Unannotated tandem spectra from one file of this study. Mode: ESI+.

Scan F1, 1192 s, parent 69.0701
41.0026	22
41.0398	100
41.0622	4
42.0350	35
56.9667	6
65.9651	6

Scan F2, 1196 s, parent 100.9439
44.0504	13
44.9918	3
45.0483	3
55.0544	10
55.9348	17
56.0495	3
56.0565	2
56.9426	3
68.9417	2
72.9372	100

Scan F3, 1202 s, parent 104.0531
43.9841	86
45.0340	15
55.9359	41
58.0656	36
60.9581	12
61.0111	68
62.9825	100
63.0637	8
70.9429	8
71.9537	13
75.9753	3
77.0389	50
77.0704	3
78.0315	13
78.0412	15
104.0542	23

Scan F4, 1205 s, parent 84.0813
40.9711	4
41.0391	11
42.0420	12
43.0436	8
44.0129	6
51.9411	7
54.9373	6
55.0553	30
55.9353	23
55.9458	25
56.0508	100
56.9422	10
67.0535	3
68.0500	6
69.0569	12
84.0812	28

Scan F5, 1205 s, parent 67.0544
40.0168	100
54.8753	39
64.4495	14
67.0557	40

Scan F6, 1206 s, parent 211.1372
41.0380	5
45.0340	5
51.0219	5
55.0532	15
69.0707	30
70.0659	100
72.0455	14
73.0276	11
81.0692	13
83.0663	5
114.0895	12
123.0397	5
130.9525	8
138.1316	6
151.1130	9
154.0725	11
155.0847	6
164.9548	8
169.0146	8
179.1155	7
193.1165	7
211.1389	9

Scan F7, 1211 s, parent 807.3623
157.0976	2
183.0757	2
284.1314	2
370.2032	6
481.2222	2
487.1777	2
523.2124	2
542.2114	3
556.2431	2
642.8094	2
715.8837	3
724.2895	2
736.8107	5
746.7750	4
750.8109	2
753.0225	3
758.8453	5
765.3341	5
785.3229	2
785.3575	2
798.3629	6
807.3617	100

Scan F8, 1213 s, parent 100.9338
44.0504	15
44.9928	5
55.0551	6
55.9350	26
56.0490	2
56.9430	3
68.9422	3
72.0808	4
72.9374	100
73.0272	2

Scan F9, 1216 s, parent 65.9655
56.9658	40
65.9649	100

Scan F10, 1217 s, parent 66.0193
40.0182	100
40.0477	3
62.5917	10

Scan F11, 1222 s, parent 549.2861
70.0661	9
86.0956	16
87.0534	9
141.1005	12
157.1063	7
256.1378	7
285.1387	6
332.1327	9
335.1487	6
336.1640	13
357.2211	6
382.4580	7
384.2022	12
426.2906	6
433.1745	11
481.2735	8
485.2591	7
505.2970	20
514.9341	8
517.7471	7
547.2591	10
549.2800	100

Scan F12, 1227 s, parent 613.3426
123.0765	6
191.0863	8
223.0828	6
257.1310	8
280.0042	8
301.1344	14
337.2030	5
358.0659	8
385.1320	4
417.2272	5
442.2769	8
467.9424	8
484.3012	8
488.7442	12
503.2390	5
536.2303	6
537.0712	7
570.3347	7
585.3200	10
596.3101	12
597.3178	6
613.3411	100

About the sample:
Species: Homo sapiens
Acquired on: 6545 Q-TOF LC/MS
Study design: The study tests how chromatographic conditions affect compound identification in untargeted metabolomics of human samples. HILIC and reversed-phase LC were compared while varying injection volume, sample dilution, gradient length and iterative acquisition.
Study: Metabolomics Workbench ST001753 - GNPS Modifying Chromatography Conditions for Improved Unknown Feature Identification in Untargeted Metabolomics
